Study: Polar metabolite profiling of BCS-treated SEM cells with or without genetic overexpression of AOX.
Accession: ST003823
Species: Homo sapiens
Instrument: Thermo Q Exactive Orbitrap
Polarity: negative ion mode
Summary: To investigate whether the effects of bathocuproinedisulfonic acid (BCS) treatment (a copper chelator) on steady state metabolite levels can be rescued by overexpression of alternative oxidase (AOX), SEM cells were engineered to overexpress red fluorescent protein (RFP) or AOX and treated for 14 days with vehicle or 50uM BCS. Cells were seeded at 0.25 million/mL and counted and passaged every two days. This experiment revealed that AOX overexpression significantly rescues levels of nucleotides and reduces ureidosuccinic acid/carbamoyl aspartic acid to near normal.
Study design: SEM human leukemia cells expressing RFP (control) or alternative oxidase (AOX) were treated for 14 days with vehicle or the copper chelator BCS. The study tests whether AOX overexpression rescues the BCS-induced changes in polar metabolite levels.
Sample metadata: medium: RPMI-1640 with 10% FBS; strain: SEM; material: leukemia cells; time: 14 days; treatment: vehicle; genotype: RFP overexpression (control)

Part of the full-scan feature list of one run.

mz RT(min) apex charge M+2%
184.968 3.46 3.2e5 - -
94.996 3.46 2.0e5 - -
279.233 3.48 7.6e4 - -
178.984 3.49 5.0e5 - -
85.029 3.49 2.7e5 - -
106.996 3.49 2.1e5 - -
124.012 3.49 1.2e5 - -
250.145 3.49 1.1e5 - -
854.888 3.51 1.2e6 1 36
876.869 3.51 4.8e5 - -
120.009 3.51 4.4e5 - -
886.859 3.51 3.3e5 - -
379.007 3.51 2.6e5 - -
199.948 3.51 2.2e5 - -
178.929 3.51 1.8e5 - -
80.980 3.51 1.7e5 - -
108.975 3.51 1.7e5 - -
135.056 3.51 1.6e5 - -
148.946 3.51 1.5e5 - -
400.949 3.51 1.5e5 - -
276.981 3.51 9.7e4 - -
428.873 3.53 1.0e5 - -
260.923 3.54 4.9e5 - -
155.000 3.54 4.8e5 - -
520.963 3.56 4.4e5 1 -
426.692 3.56 2.0e5 - -
340.954 3.56 6.5e5 1 -
461.907 3.56 5.5e5 - -
209.003 3.56 5.1e5 - -
844.899 3.56 4.2e5 - -
141.955 3.56 3.7e5 - -
94.996 3.56 3.4e5 - -
335.947 3.56 2.5e5 - -
76.970 3.56 2.4e5 - -
74.991 3.56 2.1e5 - -
185.028 3.56 2.0e5 - -
154.015 3.56 1.3e5 - -
143.108 3.59 1.1e6 - -
430.929 3.59 1.0e6 - -
122.994 3.59 3.8e5 - -
148.023 3.59 2.4e5 - -
153.039 3.59 1.9e5 - -
274.984 3.61 9.9e5 - -
190.970 3.61 4.5e5 - -
155.963 3.61 4.2e5 - -
106.736 3.61 3.6e5 - -
139.963 3.61 3.5e5 - -
191.020 3.61 3.0e5 - -
264.160 3.61 2.4e5 - -
230.962 3.61 1.9e5 - -
98.025 3.61 1.6e5 - -
297.153 3.61 1.6e5 - -
261.958 3.64 7.5e5 - -
212.965 3.64 4.7e5 - -
430.940 3.64 3.8e5 - -
426.710 3.64 3.5e5 - -
154.996 3.64 2.4e5 - -
88.004 3.64 2.0e5 - -
172.954 3.64 1.9e5 - -
261.149 3.64 1.5e5 - -
426.998 3.66 8.0e5 - -
295.964 3.66 1.8e5 - -
153.988 3.66 5.3e5 - -
73.029 3.66 5.1e5 - -
150.986 3.66 4.8e5 - -
186.965 3.66 3.9e5 - -
92.014 3.66 2.9e5 - -
152.939 3.66 2.5e5 - -
293.952 3.66 2.4e5 - -
113.960 3.66 2.3e5 - -
169.008 3.66 2.0e5 - -
431.933 3.68 2.0e5 - -
322.981 3.68 2.8e5 - -
383.950 3.70 3.3e5 - -
111.009 3.71 1.1e6 - -
101.024 3.71 9.7e5 - -
106.996 3.71 8.9e5 - -
99.009 3.71 8.6e5 - -
258.019 3.73 4.9e5 - -
427.176 3.73 2.8e5 - -
144.959 3.73 4.1e5 - -
136.004 3.76 1.0e6 - -
200.956 3.76 9.8e5 - -
164.018 3.76 4.7e5 - -
302.966 3.76 4.2e5 - -
229.999 3.76 2.6e5 - -
824.911 3.78 1.1e6 - -
156.966 3.78 6.2e5 - -
197.977 3.78 6.2e5 - -
241.974 3.78 2.9e5 - -
114.968 3.81 1.1e6 - -
87.996 3.81 6.3e5 - -
812.923 3.83 1.0e6 - -
230.947 3.83 1.0e6 - -
384.944 3.83 4.3e5 - -
153.988 3.86 1.0e6 - -
185.960 3.88 1.0e6 - -
173.007 3.88 6.5e5 - -
151.994 3.88 5.5e5 - -
394.742 3.90 1.1e6 - -
257.864 3.90 9.7e5 - -
306.967 3.90 1.2e6 - -
229.016 3.90 1.0e6 - -
200.013 3.90 6.8e5 - -
139.030 3.93 4.8e5 - -
243.988 3.95 3.9e5 - -
812.923 3.95 1.1e6 - -
243.985 3.95 1.1e6 - -
139.023 3.95 9.2e5 - -
188.984 3.95 6.0e5 - -
168.046 3.98 1.0e6 - -
198.986 3.98 7.8e5 - -
618.958 3.98 7.1e5 - -
260.013 4.02 5.2e5 - -
153.007 4.03 1.1e6 - -
138.942 4.03 7.1e5 - -
260.094 4.05 7.5e5 - -
364.992 4.05 5.3e5 - -
395.925 4.07 8.3e5 - -
188.984 4.08 9.8e5 - -
259.094 4.10 6.1e5 - -
246.985 4.12 4.9e5 - -
258.040 4.17 5.6e5 - -
155.976 4.20 1.1e6 - -
395.758 4.20 5.8e5 - -
88.107 4.22 9.8e5 - -
94.981 4.22 9.3e5 - -
364.992 4.22 8.9e5 - -
151.994 4.22 7.8e5 - -
138.942 4.27 9.8e5 - -
175.486 4.27 8.9e5 - -
303.957 4.29 6.1e5 - -
176.984 4.30 1.1e6 - -
154.993 4.32 1.1e6 - -
273.967 4.32 6.7e5 - -
307.015 4.34 1.0e6 - -
149.997 4.37 1.0e6 - -
164.018 4.39 1.0e6 - -
140.990 4.39 1.0e6 - -
198.986 4.39 1.0e6 - -
159.985 4.39 8.1e5 - -
305.978 4.42 1.1e6 - -
108.003 4.42 9.1e5 - -
259.095 4.42 8.9e5 - -
350.953 4.44 5.9e5 - -
399.966 4.46 7.8e5 - -
129.019 4.47 1.1e6 - -
201.996 4.47 1.0e6 - -
197.006 4.47 9.4e5 - -
257.922 4.49 7.4e5 - -
260.096 4.49 7.1e5 - -
263.973 4.51 5.8e5 - -
229.999 4.51 1.2e6 - -
305.978 4.56 1.1e6 - -
286.971 4.59 1.2e6 - -
275.013 4.59 1.0e6 - -
164.018 4.59 7.9e5 - -
123.009 4.61 9.5e5 - -
129.019 4.61 8.9e5 - -
198.986 4.64 1.2e6 - -
200.983 4.64 1.1e6 - -
306.843 4.64 9.8e5 - -
260.013 4.66 8.3e5 - -
142.963 4.69 1.2e6 - -
273.984 4.69 1.1e6 - -
260.968 4.69 1.1e6 - -
259.949 4.75 5.5e5 - -
167.988 4.78 1.0e6 - -
78.905 4.83 1.2e6 - -
350.953 4.90 8.1e5 - -
303.957 4.90 7.4e5 - -
258.101 4.90 1.2e6 - -
155.976 4.90 1.1e6 - -
364.992 4.95 1.2e6 - -
188.984 4.95 1.2e6 - -
88.218 4.95 9.2e5 - -
155.976 5.03 1.2e6 - -
286.971 5.03 1.1e6 - -
351.011 5.08 9.6e5 - -
259.949 5.12 5.9e5 - -
399.960 5.14 9.8e5 - -
303.957 5.17 8.4e5 - -
246.985 5.20 8.7e5 - -
307.129 5.25 1.2e6 - -
241.974 5.29 1.2e6 - -
395.758 5.37 1.2e6 - -
350.953 5.39 7.6e5 - -
88.218 5.42 1.0e6 - -
260.013 5.46 8.4e5 - -
263.973 5.48 9.5e5 - -
278.997 5.51 9.5e5 - -
201.996 5.54 1.1e6 - -
243.989 5.54 1.0e6 - -
247.977 5.59 1.2e6 - -
139.029 5.59 1.1e6 - -
306.842 5.61 1.1e6 - -
197.737 5.61 9.3e5 - -
258.874 5.61 8.2e5 - -
350.953 5.63 8.7e5 - -
198.985 5.64 1.1e6 - -
